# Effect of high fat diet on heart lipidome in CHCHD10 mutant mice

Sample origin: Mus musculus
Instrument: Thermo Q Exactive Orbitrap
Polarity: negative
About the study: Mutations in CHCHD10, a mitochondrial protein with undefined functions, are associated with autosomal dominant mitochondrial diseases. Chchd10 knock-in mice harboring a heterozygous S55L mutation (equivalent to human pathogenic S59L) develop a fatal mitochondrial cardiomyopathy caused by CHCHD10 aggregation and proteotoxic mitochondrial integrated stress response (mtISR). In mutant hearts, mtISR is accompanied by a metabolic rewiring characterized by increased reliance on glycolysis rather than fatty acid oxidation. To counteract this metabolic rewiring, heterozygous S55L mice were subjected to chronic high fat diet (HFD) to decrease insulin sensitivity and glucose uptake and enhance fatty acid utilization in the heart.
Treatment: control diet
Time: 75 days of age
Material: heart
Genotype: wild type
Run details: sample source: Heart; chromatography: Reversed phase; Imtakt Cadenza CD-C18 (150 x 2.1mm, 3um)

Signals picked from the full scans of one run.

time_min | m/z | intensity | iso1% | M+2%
24.11 | 424.1784 | 6.3e4 | - | -
24.19 | 904.8360 | 6.7e4 | 59 | -
24.19 | 733.0503 | 6.2e4 | - | -
24.19 | 1486.1674 | 6.2e4 | 110 | 65
24.19 | 930.8522 | 6.2e4 | 71 | -
24.21 | 735.0450 | 1.4e5 | 54 | 37
24.21 | 734.0489 | 7.6e4 | - | -
24.41 | 759.7977 | 6.0e4 | 54 | 15
24.47 | 932.8677 | 5.9e4 | 63 | 24
24.57 | 1466.9745 | 1.1e5 | - | -
24.65 | 255.8227 | 6.3e4 | - | -
24.71 | 767.5444 | 7.6e4 | 34 | -
25.01 | 257.8197 | 6.6e4 | - | -
25.11 | 790.5411 | 2.9e5 | 50 | -
25.11 | 766.5411 | 1.4e5 | - | -
25.11 | 878.5941 | 1.2e5 | 46 | -
25.11 | 854.5939 | 9.3e4 | 53 | 23
25.11 | 774.5461 | 9.3e4 | - | -
25.11 | 804.5786 | 7.6e4 | 54 | -
25.11 | 832.6093 | 7.4e4 | 44 | -
25.11 | 746.5151 | 7.1e4 | 59 | -
25.11 | 830.5943 | 5.6e4 | 67 | -
25.35 | 424.1786 | 9.7e4 | - | -
25.37 | 271.0553 | 1.1e5 | - | -
25.39 | 492.1102 | 1.9e5 | - | -
25.41 | 494.1068 | 2.4e5 | - | -
25.41 | 496.1033 | 1.0e5 | 30 | -
25.49 | 410.1627 | 1.3e5 | - | -
25.53 | 1190.0653 | 5.9e4 | 108 | 57
25.55 | 396.1469 | 1.4e5 | - | -
25.55 | 495.1097 | 5.7e4 | - | -
25.82 | 393.1727 | 8.4e4 | - | -
25.88 | 1258.1280 | 1.3e5 | 96 | 51
26.07 | 379.1570 | 9.0e4 | - | -
26.40 | 407.1882 | 6.3e4 | - | -
27.32 | 231.9321 | 1.9e5 | - | -
27.34 | 254.0652 | 1.0e5 | - | -
27.34 | 299.9198 | 6.4e4 | - | -
27.36 | 387.1155 | 5.7e4 | - | -
27.38 | 367.9073 | 8.8e4 | 15 | -
27.38 | 661.9913 | 8.2e4 | - | -
27.38 | 595.8608 | 7.4e4 | - | -
27.38 | 527.8728 | 7.3e4 | - | -
27.38 | 458.0281 | 7.2e4 | 12 | -
27.38 | 594.0033 | 7.1e4 | - | -
27.38 | 526.0155 | 6.8e4 | 29 | -
27.38 | 622.8800 | 6.4e4 | - | -
27.38 | 554.8922 | 5.7e4 | - | -
27.38 | 663.8494 | 5.7e4 | - | -
27.38 | 799.8227 | 5.6e4 | - | -
27.40 | 605.8907 | 3.1e5 | 8 | -
27.40 | 537.9023 | 2.6e5 | 8 | -
27.40 | 673.8781 | 2.1e5 | - | -
27.40 | 469.9141 | 2.0e5 | - | -
27.40 | 741.8656 | 1.9e5 | - | -
27.40 | 809.8522 | 1.7e5 | - | -
27.40 | 578.8705 | 1.6e5 | - | -
27.40 | 333.9389 | 1.5e5 | - | -
27.40 | 401.9262 | 1.4e5 | - | -
27.40 | 714.8454 | 1.3e5 | - | -
27.40 | 510.8824 | 1.3e5 | - | -
27.40 | 646.8587 | 1.2e5 | - | -
27.40 | 782.8339 | 1.1e5 | - | -
27.40 | 877.8397 | 1.1e5 | - | -
27.40 | 503.8823 | 1.1e5 | 16 | -
27.40 | 435.8949 | 8.9e4 | - | -
27.40 | 442.8950 | 8.3e4 | - | -
27.40 | 850.8223 | 8.1e4 | - | -
27.40 | 706.9411 | 7.8e4 | 50 | 41
27.40 | 265.9512 | 7.1e4 | - | -
27.40 | 306.9197 | 6.4e4 | - | -
27.40 | 918.8110 | 6.3e4 | 29 | -
27.40 | 571.8698 | 6.2e4 | - | -
27.40 | 374.9073 | 6.0e4 | - | -
27.40 | 729.9792 | 5.9e4 | - | -
27.42 | 248.9609 | 6.4e5 | 5 | -
27.42 | 724.8746 | 6.0e5 | 12 | 5
27.42 | 792.8622 | 4.4e5 | 14 | 6
27.42 | 860.8499 | 3.0e5 | 14 | -
27.42 | 235.9265 | 2.0e5 | 20 | -
27.42 | 249.9786 | 2.0e5 | - | -
27.42 | 928.8376 | 1.9e5 | 14 | -
27.42 | 439.8893 | 1.2e5 | - | -
27.42 | 996.8254 | 1.2e5 | - | -
27.42 | 507.8767 | 1.1e5 | - | -
27.42 | 643.8519 | 1.1e5 | - | -
27.42 | 711.8397 | 9.5e4 | - | -
27.42 | 371.9016 | 9.5e4 | - | -
27.42 | 575.8648 | 9.2e4 | - | -
27.42 | 945.8268 | 9.2e4 | - | -
27.42 | 1064.8144 | 7.6e4 | - | -
27.42 | 825.8259 | 7.5e4 | - | -
27.42 | 893.8141 | 6.2e4 | - | -
27.42 | 718.8564 | 5.9e4 | - | -
27.42 | 639.8578 | 5.6e4 | - | -
27.44 | 604.8732 | 5.4e5 | - | -
27.44 | 536.8854 | 4.4e5 | - | -
27.44 | 672.8610 | 4.3e5 | - | -
27.44 | 740.8486 | 3.6e5 | - | -
27.44 | 468.8977 | 2.8e5 | - | -
27.44 | 808.8363 | 2.8e5 | - | -
27.44 | 876.8244 | 1.9e5 | - | -
27.44 | 944.8119 | 1.5e5 | - | -
27.44 | 621.8640 | 1.1e5 | - | -
27.44 | 514.8944 | 9.4e4 | - | -
27.44 | 1012.8003 | 9.3e4 | 65 | -
27.44 | 689.8513 | 9.1e4 | - | -
27.44 | 824.8099 | 9.1e4 | - | -
27.44 | 582.8818 | 8.1e4 | - | -
27.44 | 892.7992 | 8.0e4 | - | -
27.44 | 553.8761 | 8.0e4 | - | -
27.44 | 757.8389 | 8.0e4 | - | -
27.44 | 960.7869 | 6.8e4 | 87 | -
27.44 | 650.8693 | 6.7e4 | - | -
27.44 | 446.9071 | 6.3e4 | - | -
27.44 | 378.9193 | 6.1e4 | - | -
27.44 | 396.8918 | 5.6e4 | - | -
27.46 | 400.9101 | 1.3e5 | - | -
27.46 | 688.8347 | 1.2e5 | - | -
27.46 | 620.8474 | 1.1e5 | - | -
27.46 | 756.8219 | 1.1e5 | - | -
27.46 | 332.9227 | 9.1e4 | - | -
27.46 | 552.8594 | 7.9e4 | - | -
27.46 | 798.8121 | 6.2e4 | - | -
27.48 | 624.8698 | 7.7e4 | - | -
27.48 | 866.8008 | 6.5e4 | - | -
27.48 | 766.8614 | 5.8e4 | - | -
27.48 | 692.8579 | 5.6e4 | - | -
27.48 | 698.8749 | 5.5e4 | - | -
27.50 | 730.8352 | 7.0e4 | - | -
27.50 | 526.8700 | 5.8e4 | - | -
27.50 | 556.8820 | 5.6e4 | - | -
27.52 | 594.8583 | 5.9e4 | - | -
27.52 | 322.9051 | 5.7e4 | - | -
27.55 | 885.5528 | 4.5e5 | 52 | 19
27.55 | 790.5418 | 3.5e5 | 56 | 25
27.55 | 878.5949 | 2.9e5 | 57 | 26
27.55 | 826.5635 | 2.6e5 | 48 | -
27.55 | 762.5103 | 2.5e5 | 48 | -
27.55 | 804.5789 | 2.3e5 | 52 | 17
27.55 | 854.5944 | 2.3e5 | 45 | 18
27.55 | 802.5633 | 2.1e5 | 41 | -
27.55 | 788.5249 | 2.0e5 | 53 | -
27.55 | 747.5207 | 2.0e5 | 44 | -
27.55 | 746.5158 | 1.9e5 | - | -
27.55 | 766.5417 | 1.8e5 | 49 | 18
27.55 | 852.5763 | 1.4e5 | 42 | -
27.55 | 830.5946 | 1.3e5 | 41 | -
27.55 | 581.5281 | 1.2e5 | 31 | -
27.55 | 828.5773 | 1.2e5 | 37 | -
27.55 | 832.6100 | 1.1e5 | 44 | -
27.55 | 609.5594 | 1.1e5 | 45 | -
27.55 | 774.5471 | 1.1e5 | 44 | 22
27.55 | 772.5313 | 8.5e4 | 48 | -
27.55 | 575.5403 | 8.4e4 | - | -
27.55 | 834.5318 | 8.3e4 | 59 | 28
27.55 | 598.5187 | 7.3e4 | - | -
27.55 | 626.5499 | 6.9e4 | 40 | -
27.55 | 778.5630 | 6.6e4 | 52 | -
27.55 | 592.5306 | 6.4e4 | 36 | -
27.55 | 858.5286 | 5.6e4 | 38 | -
27.61 | 850.5633 | 2.7e5 | 47 | -
27.61 | 231.9322 | 2.6e5 | - | -
27.73 | 354.0623 | 7.5e4 | 10 | -
27.75 | 346.0567 | 8.4e4 | 13 | -
27.84 | 347.0407 | 1.2e5 | - | -
28.68 | 414.8908 | 5.9e4 | - | -
28.74 | 372.9023 | 5.9e4 | - | -
28.87 | 434.8729 | 5.5e4 | 9 | -
28.91 | 242.9440 | 6.7e4 | - | -
28.93 | 304.9148 | 2.6e5 | 7 | -
28.99 | 476.8613 | 5.5e4 | 9 | -
